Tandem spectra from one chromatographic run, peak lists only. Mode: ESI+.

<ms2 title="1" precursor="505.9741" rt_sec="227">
<mass>133.0844 89.0584 177.1122 155.0970 124.0799 221.1378 102.0669 199.1250 146.0913 144.0753 166.0896 178.1133 87.0428 117.0893 188.0999 503.2660 309.1892 111.0716</mass>
<y>100 98 61 34 34 28 28 25 17 15 14 13 11 11 10 9 8 7</y>
</ms2>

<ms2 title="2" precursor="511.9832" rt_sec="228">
<mass>89.0583 133.0840 177.1109 166.0909 215.1266 221.1368 124.0797 155.0974 199.1264 102.0657 497.2976 87.0419 188.1003 144.0764 146.0935 210.1145 243.1520 479.2819</mass>
<y>100 90 57 22 21 19 18 17 16 14 12 11 11 11 10 10 10 10</y>
</ms2>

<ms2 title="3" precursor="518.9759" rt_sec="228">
<mass>133.0840 89.0582 177.1109 221.1379 124.0790 166.0887 87.0422 188.1039 210.1148 102.0677 199.1235 134.0884 146.0921 232.1295 168.1072 178.1152 144.0777 243.1527</mass>
<y>100 67 43 35 27 24 22 16 16 16 14 11 10 9 9 8 8 7</y>
</ms2>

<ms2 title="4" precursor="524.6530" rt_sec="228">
<mass>133.0836 89.0577 177.1122 124.0791 188.1004 221.1372 166.0881 199.1252 243.1486 232.1286 144.0766 155.0982 146.0913 134.0875 80.0535 235.7906 254.1425 236.1238</mass>
<y>100 96 82 38 33 32 30 22 20 19 18 17 17 14 14 13 13 11</y>
</ms2>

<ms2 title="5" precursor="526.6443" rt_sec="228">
<mass>133.0852 89.0589 177.1119 188.1022 166.0880 210.1165 155.0977 221.1387 144.0750 243.1437 265.1465 124.0786 117.0900 168.1027 481.2510 175.0877 254.1475 276.1458</mass>
<y>100 83 52 31 28 24 22 22 18 18 12 12 11 8 8 8 8 7</y>
</ms2>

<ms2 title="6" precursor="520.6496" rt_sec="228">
<mass>133.0849 89.0580 177.1106 155.0974 124.0797 221.1369 146.0934 199.1261 80.0524 232.1289 102.0658 166.0895 175.0968 188.1040 265.1619 134.0885 168.1044 210.1138</mass>
<y>100 69 53 29 29 22 16 15 13 12 10 10 10 8 8 7 7 7</y>
</ms2>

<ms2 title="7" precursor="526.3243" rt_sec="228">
<mass>133.0850 89.0579 177.1122 188.1051 221.1358 199.1271 232.1252 144.0774 102.0661 155.0975 166.0892 124.0793 265.1599 146.0929 164.1049 125.0876 215.1219 210.1113</mass>
<y>100 83 43 23 20 18 18 16 16 16 15 12 11 8 7 7 6 6</y>
</ms2>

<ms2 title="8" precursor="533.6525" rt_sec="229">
<mass>177.1110 89.0581 133.0851 221.1376 144.0774 166.0883 210.1164 155.0980 254.1429 243.1514 233.0667 188.1029 419.2260 87.0424 437.2386 134.0870 413.7483 124.0816</mass>
<y>100 70 68 55 28 24 23 21 20 17 16 14 14 12 12 11 10 9</y>
</ms2>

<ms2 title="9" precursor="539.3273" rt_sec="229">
<mass>89.0583 133.0840 215.1283 177.1103 144.0763 254.1392 265.1518 124.0810 221.1349 235.7948 232.1251 188.1013 287.1743 210.1192 535.3095 199.1260 166.0920 219.1225</mass>
<y>100 52 40 33 27 26 23 18 18 18 18 17 17 16 16 15 15 14</y>
</ms2>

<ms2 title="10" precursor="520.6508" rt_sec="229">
<mass>133.0838 89.0578 177.1104 155.0983 124.0795 188.1016 102.0666 221.1378 166.0888 210.1168 146.0934 80.0531 199.1281 144.0763 168.1053 265.1684 87.0420 134.0867</mass>
<y>100 90 53 40 26 18 18 15 15 15 11 10 10 10 8 8 7 7</y>
</ms2>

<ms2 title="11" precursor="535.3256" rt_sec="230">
<mass>133.0847 89.0585 177.1096 155.0966 102.0661 124.0799 80.0531 221.1390 533.2599 199.1236 87.0417 146.0925 265.1653 168.1099 188.1019 232.1300 134.0908 117.0899</mass>
<y>100 79 63 33 28 27 26 22 20 19 18 15 13 13 10 8 8 7</y>
</ms2>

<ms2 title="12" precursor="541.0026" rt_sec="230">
<mass>133.0842 89.0579 177.1097 124.0782 215.1275 221.1383 199.1242 155.0996 166.0901 188.1032 327.1954 175.0962 243.1530 144.0748 232.1261 216.1359 146.0940 265.1432</mass>
<y>100 81 49 35 33 19 14 12 12 12 12 12 12 11 10 10 9 9</y>
</ms2>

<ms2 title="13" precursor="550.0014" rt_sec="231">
<mass>133.0837 89.0582 177.1103 155.0981 199.1247 221.1367 124.0784 102.0671 146.0946 188.1006 166.0886 265.1571 131.0674 87.0414 178.1164 232.1340 80.0539 309.1950</mass>
<y>100 58 50 37 30 23 18 17 15 15 12 11 11 9 7 7 7 6</y>
</ms2>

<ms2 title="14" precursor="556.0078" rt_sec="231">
<mass>89.0581 133.0847 177.1129 221.1397 188.1016 166.0888 144.0759 199.1253 124.0772 215.1265 190.1165 232.1283 210.1159 276.1572 102.0664 541.3237 155.0948 178.1178</mass>
<y>100 96 86 48 47 39 38 29 24 22 21 20 20 19 17 16 16 16</y>
</ms2>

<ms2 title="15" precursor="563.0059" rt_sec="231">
<mass>133.0837 177.1111 89.0578 144.0771 166.0879 124.0809 188.1026 243.1492 210.1150 87.0423 199.1178 155.0975 219.1162 117.0903 102.0668 221.1401 254.1345 174.0704</mass>
<y>100 94 47 34 34 26 25 21 19 16 13 13 13 12 11 10 8 8</y>
</ms2>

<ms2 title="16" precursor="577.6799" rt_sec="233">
<mass>133.0837 89.0583 177.1112 166.0874 124.0789 144.0758 155.0974 87.0414 102.0649 221.1389 80.0532 232.1284 199.1295 243.1479 188.1023 168.1049 117.0888 265.1739</mass>
<y>100 46 31 20 19 18 18 17 17 16 15 14 13 11 10 10 9 8</y>
</ms2>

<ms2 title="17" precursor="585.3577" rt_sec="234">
<mass>133.0845 89.0575 177.1103 221.1385 199.1250 215.1246 243.1467 265.1605 166.0893 254.1399 124.0792 188.1023 144.0754 131.0687 146.0982 155.0966 232.1313 175.0974</mass>
<y>100 77 55 49 39 36 27 19 19 19 18 18 18 15 15 14 13 12</y>
</ms2>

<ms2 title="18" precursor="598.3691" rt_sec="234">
<mass>133.0845 89.0582 177.1116 221.1368 215.1261 594.0229 265.1658 188.1004 594.3500 102.0684 595.3369 232.1271 166.0903 144.0796 80.0531 243.1518 124.0814 301.8373</mass>
<y>100 82 77 54 36 33 25 25 25 21 18 17 17 16 14 14 13 12</y>
</ms2>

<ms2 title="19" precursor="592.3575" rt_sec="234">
<mass>89.0577 177.1098 133.0844 155.0991 199.1233 221.1294 102.0664 265.1602 166.0866 243.1555 124.0784 144.0763 131.0676 210.1151 80.0536 300.1967 276.1341 103.0366</mass>
<y>100 76 67 39 37 22 22 20 18 18 17 17 13 13 13 12 11 11</y>
</ms2>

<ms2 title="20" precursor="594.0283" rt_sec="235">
<mass>89.0580 133.0857 177.1102 155.0982 221.1372 124.0804 168.1052 102.0674 199.1264 146.0924 87.0408 166.0882 144.0763 212.1366 175.0951 188.1018 354.2159 243.1495</mass>
<y>100 70 65 45 34 26 23 17 14 14 13 12 11 11 10 9 7 7</y>
</ms2>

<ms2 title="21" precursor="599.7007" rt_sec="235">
<mass>89.0580 133.0829 177.1109 215.1299 188.1008 144.0754 102.0673 250.8018 199.1156 117.0878 124.0813 210.1169 87.0432 598.0244 329.8883 590.7020 323.0239 415.2549</mass>
<y>100 79 66 24 23 22 21 18 17 17 15 15 14 12 11 11 10 10</y>
</ms2>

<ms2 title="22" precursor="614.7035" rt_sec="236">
<mass>133.0842 221.1366 89.0588 177.1099 243.1459 239.1180 232.1264 199.1264 188.1058 155.0953 320.1849 614.6988 307.1852 164.1045 265.1644 210.1084 613.0296 166.0916</mass>
<y>100 58 53 35 30 20 18 17 16 16 16 14 13 12 12 11 11 11</y>
</ms2>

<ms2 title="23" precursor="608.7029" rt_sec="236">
<mass>177.1131 133.0846 89.0582 243.1490 168.1065 199.1218 166.0884 265.1630 221.1375 124.0761 190.1192 102.0641 175.0947 206.7992 309.1835 200.1257 247.1512 250.8023</mass>
<y>100 99 62 41 27 25 24 17 16 15 15 15 14 13 13 13 13 13</y>
</ms2>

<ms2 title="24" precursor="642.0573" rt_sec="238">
<mass>133.0857 89.0580 177.1120 199.1231 144.0787 102.0638 636.3884 215.1264 640.3849 639.3726 117.0893 221.1364 347.1488 80.0543 403.2311 232.1281 265.1541 638.6818</mass>
<y>100 51 33 28 25 22 22 21 21 20 20 19 19 18 17 16 16 13</y>
</ms2>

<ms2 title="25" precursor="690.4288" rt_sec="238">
<mass>215.1249 690.4315 655.3965 133.0832 216.1272 259.1482 197.1158 673.7830 175.0946 523.3247 134.0864 673.3753 537.2632 688.4373 111.0747 303.1798 177.1100 527.3270</mass>
<y>100 93 26 26 15 12 12 11 11 11 11 11 10 10 9 9 9 9</y>
</ms2>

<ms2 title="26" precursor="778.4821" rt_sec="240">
<mass>215.1262 778.4921 133.0836 347.2049 259.1525 213.1508 303.1729 197.1154 216.1298 550.8519 743.4286 761.4524 527.9336 594.3660 600.8320 507.2021 217.1046 154.0896</mass>
<y>100 62 27 21 18 14 12 11 10 10 10 10 9 9 9 8 8 8</y>
</ms2>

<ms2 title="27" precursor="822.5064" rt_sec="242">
<mass>215.1267 822.5106 216.1304 177.1142 303.1848 133.0885 285.1681 637.9504 731.3856 818.4994 217.1362 528.7938 259.1483 621.3727 219.1211 481.2716 681.3589 617.2163</mass>
<y>100 58 22 21 20 17 11 11 10 10 10 10 9 9 9 9 9 9</y>
</ms2>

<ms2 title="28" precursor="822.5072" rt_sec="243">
<mass>822.5129 215.1284 303.1792 216.1292 197.1186 411.2540 211.1241 293.1575 260.9336 337.1081 793.7204 460.1905 592.5431 617.9001 818.4212 125.0350 599.0038 805.4931</mass>
<y>100 94 39 30 16 14 13 13 12 12 12 12 12 12 12 11 11 11</y>
</ms2>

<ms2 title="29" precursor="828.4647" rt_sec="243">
<mass>828.4736 289.1517 215.1295 150.0796 675.9421 705.1120 235.1333 801.2469 389.2407 398.1576 768.6085 87.0434 565.2492 353.2173 305.1876 314.1745 407.1657 803.0887</mass>
<y>100 21 19 18 17 15 15 15 14 14 14 14 14 13 13 13 13 13</y>
</ms2>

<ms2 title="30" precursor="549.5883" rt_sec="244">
<mass>547.3093 133.0835 177.1104 89.0580 87.0427 102.0650 210.1176 221.1413 272.1486 124.0800 547.2186 265.1639 254.1390 199.1328 256.1617 144.0738 285.1620 193.1176</mass>
<y>100 48 48 31 24 20 19 17 17 16 14 12 12 11 10 10 9 9</y>
</ms2>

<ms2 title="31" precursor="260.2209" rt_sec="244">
<mass>260.2191 220.1142 231.1171 93.0583 120.0625 214.2063 208.9496 216.0865 205.0987 222.9440 165.1284</mass>
<y>100 16 16 15 15 14 13 12 12 11 8</y>
</ms2>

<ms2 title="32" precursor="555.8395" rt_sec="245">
<mass>133.0854 89.0595 276.1600 102.0666 166.0896 229.1385 131.0668 146.0923 309.1811 177.1145 117.0893 210.1138 371.2306 155.0924 124.0770 205.1493 496.4860 241.1351</mass>
<y>100 97 33 30 30 30 27 26 26 25 21 20 19 17 16 15 15 14</y>
</ms2>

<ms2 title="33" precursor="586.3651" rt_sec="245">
<mass>133.0835 89.0577 199.1278 221.1376 124.0780 586.3724 80.0528 146.0905 87.0417 231.1239 555.9836 213.1407 329.8799 189.0501 397.2397 551.3488 576.0178 253.1207</mass>
<y>100 55 54 41 39 26 20 18 17 16 14 14 14 13 13 13 13 12</y>
</ms2>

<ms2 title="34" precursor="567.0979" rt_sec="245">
<mass>177.1110 89.0572 133.0842 124.0794 565.3182 146.0909 168.1051 117.0900 144.0749 80.0530 200.1277 102.0656 134.0892 223.1254 243.1694 221.1354 166.0892 317.7134</mass>
<y>100 86 80 59 38 25 24 20 19 18 17 17 16 14 13 12 12 12</y>
</ms2>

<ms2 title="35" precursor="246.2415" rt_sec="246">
<mass>246.2393 124.0842 175.0872 186.0725 171.1653 235.0330 89.0763 160.0768 230.1016 160.0325 136.0662 149.9574 119.0888 229.1360 200.1599 206.1153 124.0385 125.0891</mass>
<y>100 14 10 9 9 8 8 8 8 7 7 7 7 6 6 6 6 6</y>
</ms2>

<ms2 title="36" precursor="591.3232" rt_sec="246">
<mass>591.3254 89.0583 466.2327 133.0834 177.1131 221.1378 467.2346 155.0960 124.0792 80.0521 299.1334 146.0997 87.0419 175.0960 243.1509 200.1324 102.0667 188.0947</mass>
<y>100 70 51 42 33 28 22 19 19 15 14 13 13 12 12 12 11 9</y>
</ms2>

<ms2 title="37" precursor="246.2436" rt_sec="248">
<mass>231.0923 124.0802 145.0630 206.1382 106.0841 229.2776 185.0356 218.1034 228.2311 116.0556 119.0875 229.1578 102.0886 173.0582 88.0725 142.1585 221.0470 194.9860</mass>
<y>100 92 80 78 72 72 66 58 56 50 50 50 48 48 46 46 42 40</y>
</ms2>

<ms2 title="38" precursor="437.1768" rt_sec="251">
<mass>437.1823 117.0676 377.1540 203.1191 299.8619 177.1100 191.0223 435.2089 237.1799 407.9111 277.1342 435.2401 191.0541 359.1758 135.1157 155.0671 309.1304 133.0973</mass>
<y>100 20 19 14 13 12 12 12 10 10 10 10 10 10 9 9 9 9</y>
</ms2>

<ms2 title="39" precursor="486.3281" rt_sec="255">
<mass>143.1048 486.3235 469.2988 133.0798 144.1111 430.3318 426.3018 343.1364 337.2012 278.1002 427.2654 161.0898 272.1624 193.7744 361.1703 425.0141 215.1777 243.1759</mass>
<y>100 28 17 12 9 8 7 7 6 6 6 6 6 5 5 5 5 5</y>
</ms2>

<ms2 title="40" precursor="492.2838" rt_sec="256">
<mass>490.3578 492.2843 159.1201 430.3300 131.0824 89.0551 255.2128 420.5134 237.0689 300.9489 129.0604 160.0915 441.2454 146.1186 154.0985 369.0800 477.3470 261.1151</mass>
<y>100 100 47 46 44 39 32 32 26 26 25 25 25 24 24 24 24 22</y>
</ms2>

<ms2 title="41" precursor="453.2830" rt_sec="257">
<mass>453.2836 143.1035 393.2636 232.1398 265.1599 286.0077 451.2251 133.0992 406.9816 420.2404 199.1213 197.0098 236.8637 435.1936 297.1368 191.1841 221.1418 171.1153</mass>
<y>100 7 6 6 6 5 5 5 4 4 4 4 4 4 4 4 4 3</y>
</ms2>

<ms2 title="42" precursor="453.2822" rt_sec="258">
<mass>453.2828 107.0722 393.2596 163.0448 417.0031 199.1245 210.1155 279.0733 414.2853 192.9093 435.6742 90.0631 341.2179 335.1891 406.4983 181.0797 394.2689 121.0810</mass>
<y>100 5 5 4 4 3 3 3 3 3 3 3 3 3 3 2 2 2</y>
</ms2>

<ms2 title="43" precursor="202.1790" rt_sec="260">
<mass>202.1777 174.1825 184.1676 156.1778 175.1520 155.9772 175.1871 184.1955 165.0501 157.0347 102.8923</mass>
<y>100 24 20 6 5 4 4 4 4 4 3</y>
</ms2>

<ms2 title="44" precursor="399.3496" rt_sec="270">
<mass>397.2026 382.3069 375.1218 131.0034 133.1011 390.1843 348.9619 99.9861 119.9926 272.8882 293.2083 133.9682 303.0216 126.1245 343.2450 367.0014 397.3267 129.0706</mass>
<y>100 71 69 67 65 65 59 57 57 57 57 55 55 53 53 53 53 51</y>
</ms2>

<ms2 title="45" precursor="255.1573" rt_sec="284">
<mass>255.1560 147.9802 239.1221 97.0265 149.0039 135.1068 217.0619 91.0518 99.0416 144.0526 105.0657 176.1103 252.7349</mass>
<y>100 9 8 6 6 5 5 5 5 5 4 4 4</y>
</ms2>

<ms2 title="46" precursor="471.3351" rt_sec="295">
<mass>171.1366 453.3047 172.1397 454.3092 471.3372</mass>
<y>100 15 10 5 4</y>
</ms2>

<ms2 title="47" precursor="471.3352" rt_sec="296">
<mass>171.1367 453.3048 172.1397 454.3086 471.3368 89.0584</mass>
<y>100 17 13 4 4 4</y>
</ms2>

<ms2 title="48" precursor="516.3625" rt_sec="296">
<mass>171.1369 514.3578 497.3316 172.1405 133.0845 498.3343 89.0586</mass>
<y>100 22 17 9 6 5 4</y>
</ms2>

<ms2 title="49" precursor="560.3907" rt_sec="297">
<mass>171.1364 558.3845 541.3572 172.1401 542.3621 133.0843 89.0581</mass>
<y>100 43 21 12 7 6 5</y>
</ms2>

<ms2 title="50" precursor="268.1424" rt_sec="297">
<mass>268.1435 233.0705 207.0511 205.0940 171.1349 250.2558 143.8940 163.0268 189.0361 251.0756 124.8683 183.0785 81.0677 110.0700 131.0317 139.1070 141.0550 167.0047</mass>
<y>100 32 31 26 25 16 16 16 15 14 11 11 10 9 9 8 8 7</y>
</ms2>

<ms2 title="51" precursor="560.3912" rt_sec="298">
<mass>171.1368 558.3849 541.3578 172.1401 542.3618 133.0847 89.0579 560.3920</mass>
<y>100 57 25 12 8 6 4 3</y>
</ms2>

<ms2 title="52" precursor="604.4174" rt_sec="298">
<mass>171.1368 602.4113 585.3850 172.1406 133.0850 586.3897 89.0580 604.4158</mass>
<y>100 52 16 14 6 6 6 3</y>
</ms2>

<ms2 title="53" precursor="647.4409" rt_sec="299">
<mass>171.1368 647.4413 629.4123 172.1398 133.0841 89.0584 630.4134 177.1129</mass>
<y>100 30 17 10 7 6 5 4</y>
</ms2>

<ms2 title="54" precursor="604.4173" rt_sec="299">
<mass>171.1369 602.4120 585.3860 172.1409 586.3923 89.0576 133.0845 604.4167</mass>
<y>100 64 19 12 6 6 5 5</y>
</ms2>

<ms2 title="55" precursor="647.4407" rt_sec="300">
<mass>171.1369 647.4412 629.4091 172.1400 133.0846 89.0580</mass>
<y>100 18 10 10 6 5</y>
</ms2>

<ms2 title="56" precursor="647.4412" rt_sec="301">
<mass>171.1369 647.4406 629.4104 172.1396 133.0852 89.0573 630.4122</mass>
<y>100 20 14 9 8 7 4</y>
</ms2>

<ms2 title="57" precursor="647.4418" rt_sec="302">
<mass>171.1367 647.4368 172.1404 629.4078 89.0578 133.0839 630.4122</mass>
<y>100 18 12 9 9 7 3</y>
</ms2>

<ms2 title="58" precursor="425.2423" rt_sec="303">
<mass>425.2457 171.1375 423.1953 89.0566 172.1413 127.1098 133.0834 391.1480 177.1081 422.7347 414.1634 95.0833 394.1507 321.0904 306.1715 401.1380 170.1472 229.1609</mass>
<y>100 92 17 17 15 14 10 9 9 8 6 5 4 4 4 4 4 4</y>
</ms2>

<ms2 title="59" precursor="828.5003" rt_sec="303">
<mass>828.5032 171.1401 499.0653 167.0691 537.6739 825.5475 287.1869 365.2735 826.7050 683.3776 826.9271 548.3162 824.5565 606.2692 694.3948 221.1420 426.7527 517.2917</mass>
<y>100 9 4 4 4 4 4 4 4 3 3 3 3 3 3 3 3 3</y>
</ms2>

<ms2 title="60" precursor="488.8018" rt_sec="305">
<mass>171.1367 135.0793 467.6848 487.2899 473.1440 121.0974 423.3345 292.1949 136.0842 417.2359 225.1697 270.1749 409.1524 232.1250 457.2752 169.0949 233.1936 137.0929</mass>
<y>100 18 16 16 13 12 12 12 12 12 11 11 11 11 11 10 10 10</y>
</ms2>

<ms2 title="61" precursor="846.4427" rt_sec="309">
<mass>415.2106 119.0839 432.2368 416.2130 135.0786 437.1919 281.1369 433.2396 417.2143 120.0887</mass>
<y>100 46 31 30 16 14 11 8 4 4</y>
</ms2>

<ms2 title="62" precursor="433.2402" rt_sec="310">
<mass>119.0836 135.0794 415.2104 416.2148 281.1366 423.1692 120.0879 107.0845 405.1624 129.0522 147.0615 282.1422 428.1837 136.0817 367.1438 417.2217</mass>
<y>100 50 42 19 15 8 8 7 7 6 6 4 3 3 3 3</y>
</ms2>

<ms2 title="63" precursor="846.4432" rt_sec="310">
<mass>415.2108 119.0843 432.2376 416.2145 437.1937 135.0797 281.1378 433.2421 417.2189 120.0880</mass>
<y>100 47 41 29 21 14 12 11 6 4</y>
</ms2>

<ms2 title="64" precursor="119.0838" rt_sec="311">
<mass>119.0848 91.0540 115.0504 90.9437</mass>
<y>100 19 6 4</y>
</ms2>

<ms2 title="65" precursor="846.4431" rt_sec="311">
<mass>415.2107 119.0837 432.2376 416.2139 437.1937 135.0787 281.1376 433.2397 417.2159 120.0876</mass>
<y>100 39 37 23 16 15 11 10 3 3</y>
</ms2>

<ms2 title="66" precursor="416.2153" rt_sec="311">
<mass>119.0841 135.0792 120.0870</mass>
<y>100 13 10</y>
</ms2>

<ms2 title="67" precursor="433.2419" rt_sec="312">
<mass>119.0835 135.0793 415.2103 281.1367 416.2135 405.1612 120.0870 129.0524 423.1743 282.1389 428.1722 136.0817 147.0647 107.0848</mass>
<y>100 42 32 18 12 9 7 7 6 4 4 4 3 3</y>
</ms2>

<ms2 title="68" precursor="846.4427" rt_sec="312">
<mass>415.2104 119.0842 432.2380 416.2141 135.0794 437.1933 433.2448 281.1369 120.0865 417.2132</mass>
<y>100 40 34 27 14 14 11 9 6 4</y>
</ms2>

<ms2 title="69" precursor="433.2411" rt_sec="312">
<mass>119.0845 415.2091 135.0788 281.1371 423.1701 120.0864 416.2155 405.1598 136.0825 147.0635 428.1707 107.0845 129.0519 369.1383 387.1529 133.0629 111.0390 282.1458</mass>
<y>100 35 34 19 11 11 10 9 7 5 4 4 4 4 4 4 4 3</y>
</ms2>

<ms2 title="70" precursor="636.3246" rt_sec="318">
<mass>199.1463 257.1910 559.2853 259.1689 317.2082 560.2748 636.3192 129.0661 633.3623 131.0846 580.2789 519.2431 557.2986 497.2791 579.2753 200.1461 119.0866 634.3460</mass>
<y>100 68 67 43 33 28 27 26 23 22 21 21 21 20 18 17 17 17</y>
</ms2>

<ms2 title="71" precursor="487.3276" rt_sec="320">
<mass>487.3243 413.2523 444.1477 353.2303 247.1677 485.3054 265.1771 111.0756 351.2236 129.0677 419.1741 293.2102 136.0495 145.0962 470.3324 231.1764 175.1455 405.1656</mass>
<y>100 25 25 21 20 19 17 15 15 14 14 12 11 11 11 11 10 10</y>
</ms2>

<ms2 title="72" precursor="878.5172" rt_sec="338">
<mass>781.5271 782.5344 199.1686 783.5427 89.0572 777.5679 803.5693 778.6010</mass>
<y>100 44 9 8 7 6 5 3</y>
</ms2>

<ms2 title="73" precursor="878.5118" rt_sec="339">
<mass>781.5289 782.5332 199.1691 783.5342 777.5813 803.5707 778.5806 133.0817 177.1092 89.0573</mass>
<y>100 33 10 9 8 6 6 4 4 4</y>
</ms2>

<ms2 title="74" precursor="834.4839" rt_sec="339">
<mass>737.5032 738.5049 199.1697 739.5071 89.0597 733.5462 759.5500 133.0835 200.1687</mass>
<y>100 51 13 12 8 7 6 6 4</y>
</ms2>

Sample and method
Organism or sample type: Homo sapiens
Instrument: maXis impact HD
Extract: 90% ethanol-water
Method: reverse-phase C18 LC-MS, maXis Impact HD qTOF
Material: stool (fecal swab)
Title: American Gut Phase 1 - Metabolomics
Tags: human, stool, fecal, metabolome
